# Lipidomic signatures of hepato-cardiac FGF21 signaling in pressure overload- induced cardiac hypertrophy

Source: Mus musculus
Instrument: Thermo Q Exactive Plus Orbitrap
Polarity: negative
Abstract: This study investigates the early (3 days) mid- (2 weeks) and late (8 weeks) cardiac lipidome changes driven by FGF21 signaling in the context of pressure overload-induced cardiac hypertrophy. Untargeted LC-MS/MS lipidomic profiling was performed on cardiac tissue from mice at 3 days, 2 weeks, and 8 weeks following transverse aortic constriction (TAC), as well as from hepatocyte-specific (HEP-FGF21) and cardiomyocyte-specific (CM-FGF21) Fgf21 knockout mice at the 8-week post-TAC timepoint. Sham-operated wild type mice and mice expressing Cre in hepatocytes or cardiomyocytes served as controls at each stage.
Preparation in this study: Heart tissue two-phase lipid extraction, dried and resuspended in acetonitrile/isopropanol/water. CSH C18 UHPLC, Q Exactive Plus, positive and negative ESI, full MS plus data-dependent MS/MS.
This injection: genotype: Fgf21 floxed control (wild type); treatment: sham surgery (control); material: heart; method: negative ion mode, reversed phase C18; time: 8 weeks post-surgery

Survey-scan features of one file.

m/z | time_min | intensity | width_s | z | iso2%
579.028 | 6.69 | 7.0e4 | 32 | - | -
202.939 | 6.70 | 3.8e5 | 32 | - | -
161.884 | 6.70 | 3.8e5 | 9 | - | -
164.894 | 6.70 | 3.6e5 | 36 | - | -
844.596 | 6.70 | 1.6e5 | 24 | 1 | -
383.016 | 6.70 | 9.7e4 | 29 | - | -
487.020 | 6.70 | 7.9e4 | 26 | - | -
238.932 | 6.70 | 7.1e4 | 20 | - | -
251.140 | 6.70 | 6.2e4 | 29 | - | -
164.888 | 6.72 | 1.2e5 | 29 | - | -
696.498 | 6.72 | 1.1e5 | 6 | - | -
186.998 | 6.72 | 1.0e5 | 27 | - | -
731.505 | 6.72 | 8.3e4 | 9 | 1 | -
497.025 | 6.72 | 8.1e4 | 33 | - | -
533.043 | 6.72 | 7.3e4 | 34 | - | -
162.998 | 6.72 | 6.7e4 | 31 | - | -
519.027 | 6.72 | 6.4e4 | 8 | - | -
251.011 | 6.72 | 6.2e4 | 11 | - | -
836.545 | 6.73 | 3.3e5 | 10 | - | -
835.535 | 6.73 | 1.2e5 | 18 | - | -
708.498 | 6.73 | 1.2e5 | 6 | 1 | -
353.025 | 6.73 | 7.9e4 | 30 | - | -
529.031 | 6.73 | 7.0e4 | 33 | - | -
688.493 | 6.73 | 6.9e4 | 8 | - | -
172.889 | 6.73 | 6.7e4 | 28 | - | -
235.930 | 6.73 | 6.5e4 | 6 | - | -
419.033 | 6.74 | 7.3e4 | 30 | - | -
881.567 | 6.74 | 7.0e4 | 8 | - | -
429.037 | 6.74 | 6.7e4 | 32 | - | -
230.988 | 6.74 | 6.6e4 | 4 | - | -
501.036 | 6.74 | 6.4e4 | 34 | - | -
214.993 | 6.75 | 9.2e4 | 26 | - | -
162.887 | 6.75 | 8.6e4 | 31 | - | -
279.172 | 6.76 | 9.3e4 | 45 | - | -
341.004 | 6.76 | 8.4e4 | 32 | - | -
245.004 | 6.76 | 6.3e4 | 6 | - | -
537.018 | 6.76 | 6.2e4 | 15 | - | -
948.471 | 6.77 | 2.3e5 | 8 | 1 | 26
200.939 | 6.77 | 2.0e5 | 32 | - | -
639.449 | 6.77 | 1.5e5 | 6 | 1 | -
709.647 | 6.77 | 1.5e5 | 17 | - | -
742.633 | 6.77 | 1.2e5 | 15 | 1 | -
259.001 | 6.77 | 1.1e5 | 31 | - | -
351.009 | 6.77 | 1.0e5 | 25 | - | -
192.988 | 6.77 | 1.0e5 | 31 | - | -
373.011 | 6.77 | 9.2e4 | 31 | - | -
465.018 | 6.77 | 8.5e4 | 29 | - | -
469.030 | 6.77 | 8.5e4 | 36 | - | -
333.018 | 6.77 | 8.5e4 | 64 | - | -
607.059 | 6.77 | 8.3e4 | 16 | - | -
1026.427 | 6.77 | 8.2e4 | 6 | - | -
289.012 | 6.77 | 6.7e4 | 27 | - | -
513.019 | 6.77 | 6.3e4 | 9 | - | -
399.010 | 6.77 | 6.1e4 | 12 | - | -
837.549 | 6.78 | 1.7e5 | 11 | - | -
845.568 | 6.78 | 1.5e5 | 7 | 1 | -
822.567 | 6.78 | 1.4e5 | 4 | 1 | -
942.554 | 6.78 | 1.3e5 | 8 | - | -
977.507 | 6.78 | 1.2e5 | 15 | - | -
355.020 | 6.78 | 1.1e5 | 29 | - | -
363.010 | 6.78 | 1.0e5 | 3 | - | -
447.028 | 6.78 | 9.0e4 | 26 | - | -
234.929 | 6.78 | 8.9e4 | 24 | - | -
1013.507 | 6.78 | 8.6e4 | 8 | - | -
964.467 | 6.78 | 8.5e4 | 5 | - | -
840.622 | 6.78 | 8.5e4 | 28 | - | -
242.176 | 6.78 | 7.8e4 | 29 | - | -
659.036 | 6.78 | 7.8e4 | 26 | - | -
589.032 | 6.78 | 7.5e4 | 14 | - | -
772.529 | 6.78 | 6.8e4 | 15 | - | -
495.029 | 6.78 | 6.4e4 | 15 | - | -
541.031 | 6.78 | 6.4e4 | 28 | - | -
978.554 | 6.78 | 6.4e4 | 9 | - | -
697.050 | 6.78 | 6.3e4 | 8 | - | -
896.564 | 6.78 | 6.1e4 | 9 | - | -
553.496 | 6.80 | 2.0e5 | 7 | 1 | -
838.434 | 6.80 | 2.0e5 | 7 | 1 | -
243.077 | 6.80 | 1.2e5 | 14 | - | -
175.888 | 6.80 | 8.9e4 | 31 | - | -
916.390 | 6.80 | 8.6e4 | 5 | - | -
233.930 | 6.80 | 8.2e4 | 32 | - | -
583.040 | 6.80 | 7.4e4 | 9 | - | -
641.045 | 6.80 | 7.0e4 | 16 | - | -
633.037 | 6.80 | 6.4e4 | 8 | - | -
693.038 | 6.80 | 6.4e4 | 23 | - | -
823.625 | 6.80 | 6.1e4 | 12 | - | -
768.556 | 6.81 | 1.4e5 | 9 | 1 | -
887.438 | 6.83 | 1.7e5 | 8 | - | -
415.022 | 6.83 | 9.7e4 | 40 | - | -
235.931 | 6.83 | 7.7e4 | 10 | - | -
371.015 | 6.83 | 6.7e4 | 30 | - | -
433.012 | 6.83 | 6.5e4 | 27 | - | -
655.061 | 6.83 | 6.4e4 | 9 | - | -
334.997 | 6.83 | 6.4e4 | 4 | - | -
335.014 | 6.83 | 6.4e4 | 9 | - | -
943.557 | 6.83 | 6.2e4 | 7 | - | -
174.955 | 6.84 | 1.2e5 | 53 | - | -
265.011 | 6.84 | 8.4e4 | 24 | - | -
976.508 | 6.84 | 7.5e4 | 8 | - | -
730.585 | 6.84 | 6.6e4 | 6 | - | -
